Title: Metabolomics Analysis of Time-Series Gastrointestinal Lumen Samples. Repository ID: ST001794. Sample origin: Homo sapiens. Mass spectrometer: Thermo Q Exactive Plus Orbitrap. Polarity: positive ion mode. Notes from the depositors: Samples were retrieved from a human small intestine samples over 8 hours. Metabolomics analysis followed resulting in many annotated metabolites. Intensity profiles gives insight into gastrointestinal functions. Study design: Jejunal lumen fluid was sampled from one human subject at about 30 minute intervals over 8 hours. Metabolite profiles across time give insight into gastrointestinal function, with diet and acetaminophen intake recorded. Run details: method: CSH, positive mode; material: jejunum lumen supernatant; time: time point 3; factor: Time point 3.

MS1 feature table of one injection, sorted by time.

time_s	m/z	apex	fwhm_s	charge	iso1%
631	187.0582	2.7e5	292	-	-
632	258.1507	2.7e5	60	-	-
633	196.1804	1.6e5	14	-	-
633	478.8450	1.5e5	4	-	-
633	302.1417	1.2e5	3	-	-
633	196.2201	1.0e5	7	-	-
634	214.0747	5.8e5	40	-	-
634	214.1227	1.2e5	5	-	-
634	214.1130	2.2e5	10	-	-
634	214.0643	1.7e5	3	-	-
634	158.0198	1.3e5	6	-	-
634	140.9976	1.2e5	8	-	-
635	142.0043	3.7e5	8	-	-
635	624.8499	1.2e5	4	-	-
636	214.0713	3.3e5	31	-	-
636	214.1429	1.8e5	6	-	-
636	159.0272	1.6e5	24	-	-
636	843.7662	2.1e5	5	1	27
637	794.6171	3.2e5	5	-	-
637	779.6465	2.4e5	5	-	-
637	856.7783	2.3e5	5	1	70
637	801.7185	2.1e5	5	-	-
637	385.3477	1.9e5	5	1	31
637	367.3371	1.7e5	4	-	-
637	196.1595	1.5e5	4	-	-
637	158.0648	9.9e4	5	-	-
637	135.1021	5.6e5	100	-	-
637	198.9574	1.0e5	9	-	-
637	799.6942	1.2e5	4	-	-
638	774.6908	2.0e5	5	-	-
638	157.9915	1.0e5	12	-	-
639	424.8982	1.6e5	13	-	-
640	215.1058	1.2e5	5	-	-
640	140.9979	1.2e5	12	-	-
641	142.1596	1.5e5	3	-	-
641	142.0043	3.5e5	5	-	-
642	197.1682	1.2e5	46	-	-
642	196.1203	9.9e4	16	-	-
643	138.0919	1.0e5	4	-	-
643	214.0644	1.5e5	5	-	-
644	214.1460	7.4e5	6	-	-
644	369.3529	7.1e5	5	1	25
644	842.7640	7.0e5	4	1	57
644	793.6139	6.9e5	5	1	53
644	800.7171	5.9e5	5	1	67
644	856.7796	3.5e5	4	1	51
644	619.5084	2.9e5	5	1	35
644	1167.9181	2.0e5	6	1	87
644	799.6953	1.8e5	5	-	-
644	802.8139	1.1e5	6	-	-
644	815.7126	1.1e5	4	-	-
645	214.0678	1.9e5	9	-	-
645	214.9533	1.0e5	3	-	-
646	196.1598	1.6e5	9	-	-
646	160.0317	1.0e5	5	-	-
647	139.1235	7.8e5	48	-	-
647	198.1786	1.8e5	3	-	-
647	304.2622	1.7e5	21	-	-
647	198.9575	1.1e5	4	-	-
647	214.0296	4.5e5	3	-	-
647	196.1809	1.7e5	12	-	-
647	366.3745	1.6e5	2	-	-
647	210.0592	1.5e5	7	-	-
647	215.1058	1.1e5	4	-	-
648	198.1775	2.8e5	8	-	-
648	196.1621	1.5e5	5	-	-
648	214.1095	3.3e5	12	-	-
648	214.9571	2.0e5	5	-	-
648	213.2286	2.0e5	4	-	-
648	178.1234	1.1e5	5	-	-
649	334.2366	2.2e5	29	-	-
649	227.2072	1.6e5	4	-	-
649	469.3307	1.5e5	2	-	-
650	211.1943	2.8e5	105	-	-
650	177.0221	1.1e5	4	-	-
651	213.1918	1.2e5	4	-	-
652	718.8541	1.4e5	3	-	-
652	600.8478	1.2e5	5	-	-
652	666.8381	1.4e5	4	-	-
652	414.8695	1.0e5	8	-	-
652	319.2450	1.0e5	9	-	-
653	216.9235	6.9e5	323	-	-
653	198.1967	1.3e5	8	-	-
653	708.8255	1.1e5	4	-	-
654	214.0334	7.8e5	31	-	-
655	196.1808	1.6e5	11	-	-
655	268.2279	1.2e5	4	-	-
655	158.0352	1.5e5	9	-	-
656	214.1496	7.0e5	3	-	-
656	214.0644	1.5e5	6	-	-
656	215.1058	1.4e5	25	-	-
656	214.1197	1.3e5	4	-	-
656	776.8131	1.0e5	5	-	-
656	142.0043	3.9e5	24	-	-
657	214.0677	2.2e5	5	-	-
657	829.7285	1.4e5	4	1	83
657	342.8701	1.2e5	3	-	-
657	855.7441	1.0e5	5	-	-
658	546.8336	1.7e5	3	-	-
658	566.8907	1.6e5	14	-	-
